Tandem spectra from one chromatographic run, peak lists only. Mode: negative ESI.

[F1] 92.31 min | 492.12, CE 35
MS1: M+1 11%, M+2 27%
Product m/z,rel. int.
295.2264,3
445.3246,4
449.5164,4
454.2395,35
455.3543,31
456.2328,100
462.1378,3
474.4756,5

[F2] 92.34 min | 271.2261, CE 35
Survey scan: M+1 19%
Product m/z,rel. int.
203.0522,4
211.1431,9
213.1352,5
227.2103,27
235.1288,20
245.1810,3
253.2152,100
255.1181,5

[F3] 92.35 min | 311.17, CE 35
Product m/z,rel. int.
170.0208,7
182.9582,100
184.0223,23
197.1085,6
198.0680,7
225.0483,4
226.0092,4
239.2067,8
247.1776,15
249.2091,35
253.0277,3
267.1762,13
269.1507,4
293.2629,35

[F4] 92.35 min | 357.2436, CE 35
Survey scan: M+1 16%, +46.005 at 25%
Product m/z,rel. int.
171.1415,4
215.1366,3
257.2413,4
271.1975,8
285.2683,4
297.3451,7
311.1480,4
323.2955,9
339.3582,100
341.1897,23

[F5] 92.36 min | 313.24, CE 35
Product m/z,rel. int.
130.1140,5
183.0796,5
184.9967,28
186.0407,4
193.0509,4
197.0966,4
198.9074,4
207.2353,3
213.1692,13
216.8458,4
233.0953,5
241.1631,7
245.2405,3
251.2467,41
253.2731,47
267.0642,9
269.1786,32
277.1832,6
285.0740,4
295.1948,100
295.9705,4

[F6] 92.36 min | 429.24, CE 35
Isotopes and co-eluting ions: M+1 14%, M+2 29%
Product m/z,rel. int.
175.9269,8
188.8326,13
211.0619,10
263.2035,11
272.0779,6
281.3431,6
305.0816,12
324.0547,14
325.2237,7
339.2908,100
341.2503,48
349.2459,7
355.2529,11
357.1982,14
359.3148,17
361.0347,18
362.2467,6
365.1100,5
366.9495,20
369.1162,6
383.0448,7
385.2666,31
385.9539,9
387.7058,13
401.1734,6
411.1491,63
412.2160,23
412.9383,5

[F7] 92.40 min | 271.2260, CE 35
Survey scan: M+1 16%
Product m/z,rel. int.
225.2785,39
227.0208,13
235.2960,16
253.1418,100
255.1612,7

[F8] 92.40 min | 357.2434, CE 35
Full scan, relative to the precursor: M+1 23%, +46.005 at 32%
Product m/z,rel. int.
214.9801,3
263.3127,4
271.1056,6
285.2644,6
313.1391,6
315.3171,4
339.2904,100
340.2833,4
341.3711,26

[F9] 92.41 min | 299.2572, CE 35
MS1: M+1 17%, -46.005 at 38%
Product m/z,rel. int.
130.1043,4
171.0612,6
185.0030,14
197.7859,3
199.0345,12
199.7773,3
213.2414,4
225.1178,13
231.1078,6
239.2382,18
253.2746,55
255.2598,56
261.7869,17
263.2075,18
263.9156,32
266.0516,4
269.2989,12
281.2495,100
282.2107,4
283.1234,42
284.0712,4

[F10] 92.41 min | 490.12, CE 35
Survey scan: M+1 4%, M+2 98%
Product m/z,rel. int.
374.1952,4
452.2635,4
454.2010,100
455.3670,5

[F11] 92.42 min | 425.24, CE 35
Product m/z,rel. int.
129.0482,4
147.0551,4
173.1992,6
202.7595,7
222.9649,7
227.0637,12
241.8810,4
299.0628,10
309.3579,4
327.3170,11
339.3827,21
341.1354,3
353.3207,54
361.4185,4
365.4173,17
367.4550,10
381.3116,8
382.2260,4
387.2320,6
389.1404,18
392.8351,3
407.0051,100
410.0871,24

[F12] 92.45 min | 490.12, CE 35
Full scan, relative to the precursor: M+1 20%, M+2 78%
Product m/z,rel. int.
445.7829,3
454.1961,100
471.3705,3

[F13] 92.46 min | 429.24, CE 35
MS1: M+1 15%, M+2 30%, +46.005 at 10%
Product m/z,rel. int.
152.0436,5
176.1351,5
203.0032,9
239.1693,14
281.1834,18
299.2681,7
302.2719,11
311.2132,6
323.2957,9
325.6585,20
339.2535,70
341.3794,100
343.1474,17
355.1190,9
357.4189,15
366.8157,6
369.7150,9
383.1086,10
386.1006,15
392.3631,7
394.2765,6
396.0110,8
399.2268,13
400.1577,19
411.3439,81
412.2987,7
413.1483,38
414.7509,14

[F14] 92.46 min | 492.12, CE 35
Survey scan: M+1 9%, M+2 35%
Product m/z,rel. int.
334.3400,4
349.2657,3
445.5477,6
454.1585,66
455.2438,19
456.3494,100
457.2978,4
459.2980,3
473.3008,20
474.1721,5
475.4637,7

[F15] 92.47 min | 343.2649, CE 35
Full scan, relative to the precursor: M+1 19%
Product m/z,rel. int.
193.0279,4
297.2034,6
307.0342,5
325.3051,100

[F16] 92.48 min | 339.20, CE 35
Product m/z,rel. int.
169.9954,4
183.0126,43
184.0489,6
197.0817,8
271.3116,11
295.2748,6
321.2321,100
322.1243,3
323.3309,15

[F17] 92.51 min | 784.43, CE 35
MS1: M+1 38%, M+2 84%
Product m/z,rel. int.
439.2038,7
454.2179,100
524.5273,5
691.6470,4
696.6965,3
728.7623,3
739.8256,4
747.1625,5
748.5294,40
766.1008,3

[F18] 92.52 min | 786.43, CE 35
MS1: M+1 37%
Product m/z,rel. int.
454.3005,22
455.2594,18
456.2097,100
587.4788,7
698.3457,9
743.4683,3
748.7142,7
749.4127,4
750.5023,10
768.0273,5

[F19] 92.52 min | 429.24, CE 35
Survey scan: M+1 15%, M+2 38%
Product m/z,rel. int.
144.9075,12
157.1191,7
225.1095,13
241.1635,4
273.3324,4
306.3449,5
339.2719,50
341.3183,28
345.3498,4
349.2248,24
357.1195,7
361.1418,15
367.0494,17
369.0155,8
371.0976,3
381.1545,4
383.0448,6
385.2295,21
385.9218,9
399.2368,4
408.3340,4
411.1564,100
413.1688,12
415.4731,3
421.2409,7

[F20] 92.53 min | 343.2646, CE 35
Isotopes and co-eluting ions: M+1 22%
Product m/z,rel. int.
238.9843,6
298.9148,9
325.3340,100
327.2334,4

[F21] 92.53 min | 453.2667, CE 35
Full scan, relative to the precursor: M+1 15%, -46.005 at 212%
Product m/z,rel. int.
200.8968,3
381.4008,4
407.3727,100
434.8078,6
435.4643,7
439.1794,4

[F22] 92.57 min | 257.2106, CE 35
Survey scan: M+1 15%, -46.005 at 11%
Product m/z,rel. int.
142.8219,4
172.8829,6
177.0597,4
179.1506,5
183.2039,5
197.2467,11
211.1212,38
213.2404,9
218.9762,4
220.9351,12
223.1078,5
229.2193,4
239.1460,100
241.1171,39

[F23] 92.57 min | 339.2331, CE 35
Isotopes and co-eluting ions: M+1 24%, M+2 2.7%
Product m/z,rel. int.
129.1097,5
182.9935,68
184.0863,9
226.0567,4
277.3271,7
285.1003,4
295.2029,9
321.2182,100
321.9462,5
323.2716,17

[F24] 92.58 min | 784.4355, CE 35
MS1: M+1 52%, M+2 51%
Product m/z,rel. int.
454.2097,100
738.1351,5
748.5333,18

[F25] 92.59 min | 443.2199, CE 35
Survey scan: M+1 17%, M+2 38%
Product m/z,rel. int.
169.1679,6
176.2289,5
243.1056,4
269.0439,5
279.0552,4
293.1352,14
326.2914,8
343.3276,11
353.2568,62
355.2023,10
367.4436,6
368.3141,5
372.1647,8
385.2671,8
387.3750,100
388.4117,23
389.3238,21
396.0959,9
396.9194,8
399.2854,34
401.1322,5
405.1536,4
406.1706,7
407.2296,26
413.2042,7
425.3271,34
426.2480,11
437.2192,6

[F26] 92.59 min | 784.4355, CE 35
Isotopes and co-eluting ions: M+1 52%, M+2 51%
Product m/z,rel. int.
441.3372,9
454.2573,17
455.2688,20
456.2060,100
739.8478,3
748.5363,4
749.9159,8
750.6929,6

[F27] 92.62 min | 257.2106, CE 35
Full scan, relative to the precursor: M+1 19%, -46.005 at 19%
Product m/z,rel. int.
123.0960,4
130.1386,4
143.0752,3
154.9874,6
173.2025,4
179.0773,4
197.2365,13
202.9086,4
212.2618,4
213.1452,39
220.9696,24
222.1680,3
229.2397,9
239.0767,100
241.2054,10

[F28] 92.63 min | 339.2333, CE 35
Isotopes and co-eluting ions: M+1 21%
Product m/z,rel. int.
169.9964,5
183.0083,66
184.0515,12
197.0159,8
198.2021,4
271.2401,8
293.2172,4
295.2998,10
303.3522,3
321.2115,100
322.1663,5
323.2878,28

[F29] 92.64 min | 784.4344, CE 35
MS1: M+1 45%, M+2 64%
Product m/z,rel. int.
439.2227,8
454.1667,100
748.3281,11

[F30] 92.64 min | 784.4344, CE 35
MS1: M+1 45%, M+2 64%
Product m/z,rel. int.
454.2266,19
455.1830,48
456.3311,100
748.4647,5
750.5289,27
767.9552,4

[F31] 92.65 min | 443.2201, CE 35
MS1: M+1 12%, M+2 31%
Product m/z,rel. int.
168.9672,8
172.9419,7
277.3028,9
283.0070,7
292.7931,28
313.3451,19
314.1165,7
327.8604,10
335.2579,34
337.3179,38
339.3507,20
353.3077,79
358.4183,9
363.2897,10
374.9041,20
381.4226,13
382.9941,42
389.0117,20
397.4146,20
399.8894,23
400.7901,12
405.9700,15
407.1150,45
408.5018,17
413.3052,19
423.2065,14
425.4709,100
427.4092,7

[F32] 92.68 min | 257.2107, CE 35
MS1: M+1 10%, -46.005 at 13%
Product m/z,rel. int.
93.0061,8
125.1327,11
139.0333,6
182.9906,4
197.2328,7
211.2278,40
215.2460,3
221.1254,19
222.1467,6
229.0712,6
239.2195,100
241.1193,35
242.2842,5
242.9157,5

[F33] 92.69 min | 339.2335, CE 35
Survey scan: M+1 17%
Product m/z,rel. int.
182.9814,65
184.0610,6
197.0385,3
197.9442,4
212.0840,5
225.0640,3
239.0263,4
321.2363,100
323.3575,24

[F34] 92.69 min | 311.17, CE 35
Product m/z,rel. int.
169.9383,4
182.9928,100
184.0318,21
197.1122,10
198.1334,5
225.2422,3
239.1642,5
247.1849,7
249.2427,29
267.3321,11
293.2598,29

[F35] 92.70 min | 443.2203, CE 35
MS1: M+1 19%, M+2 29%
Product m/z,rel. int.
197.0262,11
212.9688,9
229.2163,8
265.1194,8
293.1281,6
295.1710,7
335.3817,8
337.3274,13
339.2877,8
343.3403,6
347.7309,12
353.3681,63
355.3086,31
374.1769,9
374.8683,6
381.3915,8
383.1959,8
387.4451,100
389.1428,62
393.3640,8
396.8887,16
399.4430,28
401.1808,6
405.4538,14
407.0913,55
423.1164,6
424.3179,18
425.3966,80

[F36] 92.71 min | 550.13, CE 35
Product m/z,rel. int.
166.9559,3
201.9259,32
219.8525,62
257.0652,6
269.0002,7
279.8740,5
282.7855,4
325.3320,4
355.3538,4
439.0229,14
453.2324,7
454.2943,100
476.0941,8
476.9044,4
487.7358,3
494.7769,12
504.0423,16
505.6937,14
506.4274,3
514.1352,50
531.7078,9
532.6673,27
534.5355,6
535.6948,9

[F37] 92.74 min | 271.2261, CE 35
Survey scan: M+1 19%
Product m/z,rel. int.
154.8067,4
209.1239,9
223.2224,4
225.2210,56
227.0600,16
235.2399,27
251.2956,4
253.2182,100
255.2109,4

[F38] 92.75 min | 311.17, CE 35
Product m/z,rel. int.
98.8714,4
170.0644,3
183.0639,100
184.0931,31
197.0977,11
198.1114,6
240.1273,3
247.2442,8
253.2456,3
267.1345,6
293.1222,35

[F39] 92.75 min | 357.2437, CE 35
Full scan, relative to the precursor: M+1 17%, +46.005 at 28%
Product m/z,rel. int.
187.0555,4
243.1919,4
263.0159,4
269.1890,4
271.2758,4
273.2389,4
285.2714,4
297.2405,8
313.0816,6
315.3631,4
339.2314,100
341.3037,22

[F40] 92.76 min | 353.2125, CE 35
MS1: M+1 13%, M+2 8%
Product m/z,rel. int.
259.2364,9
309.1166,7
316.0194,3
335.2344,100
337.3441,26

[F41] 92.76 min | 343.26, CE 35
Product m/z,rel. int.
281.1983,4
325.3403,100
327.2009,6

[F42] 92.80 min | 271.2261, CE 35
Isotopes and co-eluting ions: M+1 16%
Product m/z,rel. int.
155.0788,5
177.1997,6
197.2179,3
199.0856,4
209.2515,6
225.1941,72
227.2263,12
235.2102,27
251.2889,6
253.1968,100
255.1517,13

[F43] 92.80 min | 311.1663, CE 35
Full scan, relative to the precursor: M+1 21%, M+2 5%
Product m/z,rel. int.
182.9815,100
184.0053,12
197.0224,8
198.0741,4
211.2230,7
225.1748,4
237.1875,3
239.1053,4
247.2060,8
253.2964,4
267.1715,5
275.0097,3
293.1821,25

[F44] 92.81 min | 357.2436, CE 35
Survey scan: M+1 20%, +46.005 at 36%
Product m/z,rel. int.
229.2753,3
257.3119,3
263.2299,4
269.2849,4
271.3381,7
285.3432,7
297.3465,8
311.2784,3
313.2747,4
323.3085,7
339.2982,100
341.2888,24

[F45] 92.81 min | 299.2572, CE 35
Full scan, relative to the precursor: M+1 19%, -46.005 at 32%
Product m/z,rel. int.
185.0586,4
195.1702,4
225.1228,7
237.2997,4
241.2321,3
254.2981,3
257.1479,11
263.2099,36
264.0438,11
267.2739,5
281.2097,100
283.0267,19
284.2024,4

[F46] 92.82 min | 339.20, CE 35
Product m/z,rel. int.
170.0313,6
182.9675,42
184.0563,8
197.0502,4
271.3205,8
295.3453,3
321.2740,100
322.8533,13

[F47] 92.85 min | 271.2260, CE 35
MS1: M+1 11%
Product m/z,rel. int.
227.0434,9
235.1571,21
240.9097,3
253.2880,100
255.0643,4

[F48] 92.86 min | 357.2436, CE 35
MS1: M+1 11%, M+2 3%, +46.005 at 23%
Product m/z,rel. int.
213.2356,4
215.0233,3
229.1323,6
269.1529,4
271.1945,4
285.3388,6
299.2700,4
311.3044,4
313.1448,7
321.2191,4
323.3732,4
339.2894,100
341.1798,21

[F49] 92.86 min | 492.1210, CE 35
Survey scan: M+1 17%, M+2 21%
Product m/z,rel. int.
267.3232,4
280.9935,4
454.2416,54
455.3745,25
456.2809,100
473.9428,5
475.2582,5

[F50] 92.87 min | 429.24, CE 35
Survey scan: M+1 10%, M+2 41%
Product m/z,rel. int.
145.9780,4
201.2244,4
218.1765,6
227.1621,4
233.9077,5
245.0505,4
249.9824,6
263.3070,19
269.1228,7
287.0671,4
313.3476,10
322.2621,4
328.2157,7
340.9422,18
343.2613,16
353.3719,8
357.2194,19
366.3759,5
371.0940,12
383.1497,24
385.7758,18
387.3856,16
390.9936,7
393.2860,8
396.3911,5
411.1002,100
411.8853,12
413.3189,50

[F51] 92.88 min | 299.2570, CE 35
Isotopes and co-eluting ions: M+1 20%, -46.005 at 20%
Product m/z,rel. int.
95.0109,5
140.9664,3
184.9990,10
211.2030,3
228.7626,4
237.1885,21
253.2151,24
261.8283,16
263.1991,21
263.9473,18
267.1158,8
281.1340,100
282.2910,9
283.1315,14

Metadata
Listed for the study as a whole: food metagenome, blank sample
Mass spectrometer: LTQ-FT (Thermo Fisher Scientific)
This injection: food: Liquid milk; organism: food metagenome
Study: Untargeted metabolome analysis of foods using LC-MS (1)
